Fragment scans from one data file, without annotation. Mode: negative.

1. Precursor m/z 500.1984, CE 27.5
61.9883,1.00

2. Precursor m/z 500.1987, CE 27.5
61.9883,1.00;
96.9602,0.04

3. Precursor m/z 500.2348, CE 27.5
61.9883,1.00;
59.0138,0.03

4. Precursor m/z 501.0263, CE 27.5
217.0028,1.00;
59.0138,0.71;
359.0145,0.69;
201.0254,0.33;
174.9923,0.21;
360.0160,0.05;
157.0356,0.03;
343.0367,0.03

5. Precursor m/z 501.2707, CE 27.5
59.0138,1.00;
61.9883,0.09;
71.0138,0.04;
116.9285,0.03;
101.0242,0.03;
111.0088,0.02;
89.0245,0.02

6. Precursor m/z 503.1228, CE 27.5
116.9286,1.00;
99.9258,0.09;
117.9289,0.03;
61.9883,0.02;
59.0138,0.02

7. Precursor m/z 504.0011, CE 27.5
61.9883,1.00;
219.9774,0.55;
361.9870,0.29;
59.0138,0.22;
217.0028,0.20;
360.0166,0.07;
361.0132,0.07;
203.9998,0.07;
218.0064,0.06;
174.9925,0.05

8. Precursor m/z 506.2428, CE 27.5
61.9883,1.00;
171.8760,0.02;
204.8461,0.02;
194.2363,0.02

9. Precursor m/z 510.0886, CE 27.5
447.0929,1.00;
61.9883,0.82;
284.0323,0.56;
255.0297,0.47;
227.0347,0.34;
285.0400,0.19;
256.0367,0.07;
448.0968,0.05;
59.0136,0.02

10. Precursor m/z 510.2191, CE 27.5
61.9883,1.00;
121.0294,0.02

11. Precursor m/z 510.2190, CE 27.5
61.9883,1.00;
434.1724,0.04;
478.1612,0.03

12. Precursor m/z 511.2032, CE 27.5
88.9881,1.00;
60.9931,0.15;
89.0244,0.11;
61.9883,0.04;
59.0137,0.02

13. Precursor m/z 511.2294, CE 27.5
61.9883,1.00

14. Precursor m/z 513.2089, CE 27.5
61.9883,1.00

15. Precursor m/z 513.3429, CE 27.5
59.0138,1.00

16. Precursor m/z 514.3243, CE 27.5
61.9883,1.00

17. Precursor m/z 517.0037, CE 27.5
217.0028,1.00;
59.0138,0.67;
374.9919,0.60;
174.9924,0.27;
359.0145,0.14;
201.0254,0.09

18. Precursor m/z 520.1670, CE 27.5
61.9883,1.00

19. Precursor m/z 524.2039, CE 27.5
448.1875,1.00;
298.0957,0.72;
492.1775,0.68;
283.0724,0.28;
299.1032,0.25;
174.0196,0.21;
297.0880,0.19;
524.2046,0.15;
146.0249,0.12;
206.0459,0.12

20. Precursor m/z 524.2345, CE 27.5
61.9883,1.00;
448.1881,0.12;
298.0956,0.07;
492.1778,0.06;
283.0731,0.03;
59.0138,0.03;
299.1024,0.02

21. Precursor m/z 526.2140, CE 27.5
61.9883,1.00;
463.0877,0.06;
300.0274,0.04;
271.0250,0.02;
301.0347,0.02

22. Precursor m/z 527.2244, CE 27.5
61.9883,1.00

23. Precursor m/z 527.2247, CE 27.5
61.9883,1.00

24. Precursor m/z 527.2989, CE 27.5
527.3013,1.00;
61.9883,0.78;
313.1832,0.62;
338.1068,0.52;
50.0309,0.42

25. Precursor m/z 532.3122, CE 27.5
61.9883,1.00;
285.0403,0.03;
296.2323,0.03;
284.0331,0.03;
489.1047,0.02;
59.0138,0.02;
255.0306,0.02

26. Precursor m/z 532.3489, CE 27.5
61.9883,1.00;
341.3053,0.12

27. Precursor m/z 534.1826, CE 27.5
61.9883,1.00;
285.0378,0.05;
286.0435,0.04;
490.1067,0.03

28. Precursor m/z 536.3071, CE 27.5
61.9883,1.00

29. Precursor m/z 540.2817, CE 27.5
61.9883,1.00

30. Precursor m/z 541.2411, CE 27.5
61.9883,1.00;
59.0138,0.20;
493.1862,0.06;
165.0557,0.05;
150.0320,0.05;
71.0139,0.03;
89.0245,0.03;
101.0244,0.02;
315.1250,0.02;
463.1762,0.02

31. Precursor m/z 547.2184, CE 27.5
487.1971,1.00;
505.2078,0.86;
547.2166,0.51;
343.1548,0.23;
59.0120,0.20;
328.1313,0.19;
71.0157,0.11;
297.1128,0.11;
329.1393,0.10;
61.9900,0.10

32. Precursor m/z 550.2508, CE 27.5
61.9883,1.00;
487.2549,0.69;
59.0138,0.33;
139.1127,0.07;
183.1026,0.06;
488.2605,0.05;
181.1234,0.04;
71.0138,0.03;
89.0246,0.03

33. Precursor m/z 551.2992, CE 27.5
279.2335,1.00;
61.9883,0.95;
551.2985,0.65;
78.9589,0.32;
152.9957,0.29;
430.2162,0.21;
153.0226,0.19;
150.9261,0.18

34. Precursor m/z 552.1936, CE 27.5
61.9883,1.00;
489.1040,0.04;
255.0301,0.02;
103.0038,0.02;
284.0326,0.02

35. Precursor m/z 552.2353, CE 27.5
61.9883,1.00;
136.0768,0.66;
325.1192,0.29;
552.2349,0.26;
132.0456,0.24;
508.2448,0.24;
372.1324,0.18;
340.1421,0.15;
152.9959,0.11;
121.0534,0.09

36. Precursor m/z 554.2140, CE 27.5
478.1983,1.00;
522.1879,0.31;
446.1723,0.21;
61.9883,0.11;
136.0768,0.09;
243.0540,0.08;
490.1619,0.08;
296.0805,0.08;
479.2003,0.08;
554.2128,0.07

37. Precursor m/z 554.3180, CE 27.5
61.9883,1.00;
80.9651,0.06

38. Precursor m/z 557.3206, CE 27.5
61.9883,1.00

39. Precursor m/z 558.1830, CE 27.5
165.0192,1.00;
121.0295,0.18;
93.0346,0.03;
166.0228,0.02

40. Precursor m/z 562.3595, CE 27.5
61.9883,1.00;
70.0015,0.02

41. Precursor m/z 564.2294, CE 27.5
61.9883,1.00

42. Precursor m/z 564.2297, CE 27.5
61.9883,1.00

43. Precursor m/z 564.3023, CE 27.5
61.9883,1.00;
501.3068,0.13

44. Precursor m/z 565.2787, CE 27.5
61.9883,1.00;
59.0137,0.30;
116.9285,0.22;
317.2108,0.18;
401.6899,0.12;
150.8233,0.11;
347.2544,0.11

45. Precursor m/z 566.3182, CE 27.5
61.9883,1.00;
59.0138,0.06

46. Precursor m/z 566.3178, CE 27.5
61.9883,1.00;
503.3224,0.11;
59.0138,0.03

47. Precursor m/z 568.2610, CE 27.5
61.9883,1.00

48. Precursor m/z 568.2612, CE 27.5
61.9883,1.00;
152.0717,0.05;
132.0456,0.03;
341.1137,0.03;
524.2407,0.02;
135.0455,0.02;
122.0613,0.02

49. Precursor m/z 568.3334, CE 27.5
61.9883,1.00

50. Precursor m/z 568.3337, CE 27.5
61.9883,1.00

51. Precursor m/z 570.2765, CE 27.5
61.9883,1.00

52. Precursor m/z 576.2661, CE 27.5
61.9883,1.00

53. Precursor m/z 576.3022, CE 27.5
61.9883,1.00

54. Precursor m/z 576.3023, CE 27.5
61.9883,1.00;
80.9652,0.04

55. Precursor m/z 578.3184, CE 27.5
61.9883,1.00

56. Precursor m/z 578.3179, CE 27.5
61.9883,1.00;
80.9652,0.15;
225.0073,0.04;
94.9808,0.04;
164.9864,0.03;
79.9573,0.02;
71.0138,0.02

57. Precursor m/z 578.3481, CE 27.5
61.9883,1.00

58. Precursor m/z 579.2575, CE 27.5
61.9883,1.00;
70.0849,0.24;
96.9605,0.12;
579.2537,0.11;
116.9284,0.10;
305.2703,0.08;
194.9147,0.07;
59.0137,0.06;
374.6657,0.06;
359.1428,0.06

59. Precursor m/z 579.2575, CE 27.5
61.9882,1.00;
579.2551,0.26;
96.9600,0.18;
59.0137,0.17;
289.1802,0.15;
307.1905,0.09;
116.9284,0.08;
203.9974,0.08;
293.0282,0.08;
415.1093,0.08

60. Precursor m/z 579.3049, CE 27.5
61.9883,1.00

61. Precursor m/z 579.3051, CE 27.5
61.9883,1.00

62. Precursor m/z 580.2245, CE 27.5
61.9883,1.00

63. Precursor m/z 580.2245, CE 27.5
61.9883,1.00;
520.2475,0.02

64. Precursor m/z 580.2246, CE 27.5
61.9883,1.00

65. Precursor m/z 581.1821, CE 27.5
78.9590,1.00;
581.1823,0.85;
196.8947,0.49;
179.8921,0.38;
115.9208,0.35;
116.9286,0.29;
236.9260,0.27;
180.9001,0.26;
152.9958,0.23;
178.8842,0.13

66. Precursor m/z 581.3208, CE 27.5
61.9883,1.00;
279.2328,0.02

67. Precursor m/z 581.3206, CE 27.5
61.9883,1.00

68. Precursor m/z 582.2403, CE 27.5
61.9883,1.00

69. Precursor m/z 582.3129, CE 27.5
61.9883,1.00

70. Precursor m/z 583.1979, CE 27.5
583.1977,1.00;
78.9590,0.87;
196.8949,0.44;
115.9208,0.37;
152.9959,0.29;
179.8923,0.27;
116.9286,0.27;
61.9883,0.19;
236.9261,0.19;
180.9004,0.18

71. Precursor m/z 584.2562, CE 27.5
61.9883,1.00

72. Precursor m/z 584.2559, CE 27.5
61.9883,1.00

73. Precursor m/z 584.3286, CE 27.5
61.9883,1.00;
125.0245,0.03;
59.0138,0.02;
103.0037,0.02

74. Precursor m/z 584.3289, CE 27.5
61.9883,1.00

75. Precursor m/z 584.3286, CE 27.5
61.9883,1.00

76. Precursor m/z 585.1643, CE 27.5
116.9286,1.00;
115.9208,0.26;
585.1641,0.20;
99.9258,0.17;
481.1527,0.08;
541.1747,0.05;
59.0138,0.04;
117.9289,0.03;
499.1645,0.03;
523.1642,0.03

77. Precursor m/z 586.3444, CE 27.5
61.9883,1.00;
59.0138,0.02

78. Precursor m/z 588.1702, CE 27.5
61.9883,1.00;
405.1764,0.50;
243.1235,0.39;
59.0138,0.24;
345.1546,0.19;
183.1022,0.14;
285.1336,0.13;
139.1127,0.12;
225.1127,0.07;
493.1792,0.05

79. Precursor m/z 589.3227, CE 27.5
75.0087,1.00

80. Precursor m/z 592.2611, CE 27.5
61.9883,1.00

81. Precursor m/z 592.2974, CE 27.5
61.9883,1.00;
80.9651,0.02

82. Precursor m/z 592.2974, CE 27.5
61.9883,1.00;
80.9651,0.04

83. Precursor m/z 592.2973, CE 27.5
61.9883,1.00;
121.0296,0.48;
209.0454,0.32;
80.9652,0.21;
225.0072,0.06;
94.9811,0.05;
164.9863,0.04;
165.0194,0.04;
79.9573,0.03;
549.1038,0.03

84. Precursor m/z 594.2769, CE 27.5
61.9883,1.00

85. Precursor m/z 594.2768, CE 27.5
61.9883,1.00

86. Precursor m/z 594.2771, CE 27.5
61.9883,1.00

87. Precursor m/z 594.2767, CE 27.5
61.9883,1.00

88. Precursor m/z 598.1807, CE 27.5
96.9601,1.00;
79.9574,0.02

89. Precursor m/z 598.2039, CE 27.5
476.1826,1.00;
136.0768,0.72;
283.1087,0.39;
508.2089,0.39;
432.1930,0.24;
61.9883,0.20;
88.9881,0.18;
239.1191,0.11;
477.1853,0.10;
295.1090,0.09

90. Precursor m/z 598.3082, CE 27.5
61.9883,1.00

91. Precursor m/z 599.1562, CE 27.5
285.0403,1.00;
284.0325,0.14;
599.1548,0.11;
283.0247,0.09;
133.0295,0.09;
255.0300,0.07;
151.0038,0.06;
256.0374,0.05;
286.0437,0.04;
175.0400,0.03

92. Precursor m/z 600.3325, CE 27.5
61.9883,1.00

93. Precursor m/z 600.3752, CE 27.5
61.9883,1.00

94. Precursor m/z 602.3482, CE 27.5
61.9883,1.00

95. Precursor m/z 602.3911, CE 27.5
61.9883,1.00

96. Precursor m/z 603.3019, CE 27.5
88.9880,1.00;
89.0244,0.72;
60.9931,0.17;
88.0040,0.09;
87.0087,0.03

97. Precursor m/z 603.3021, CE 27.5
88.9881,1.00;
89.0244,0.36;
60.9931,0.18;
88.0041,0.06

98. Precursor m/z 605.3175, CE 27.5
88.9881,1.00;
89.0244,0.51;
60.9930,0.15;
88.0042,0.06;
61.9883,0.06;
281.2731,0.03

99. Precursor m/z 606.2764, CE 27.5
61.9883,1.00

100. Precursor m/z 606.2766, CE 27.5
61.9883,1.00

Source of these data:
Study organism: Sedum alfredii
Instrument: Q Exactive
Dataset: Reference metabolome of Sedum alfredii, several tissues, redundant spectra removed
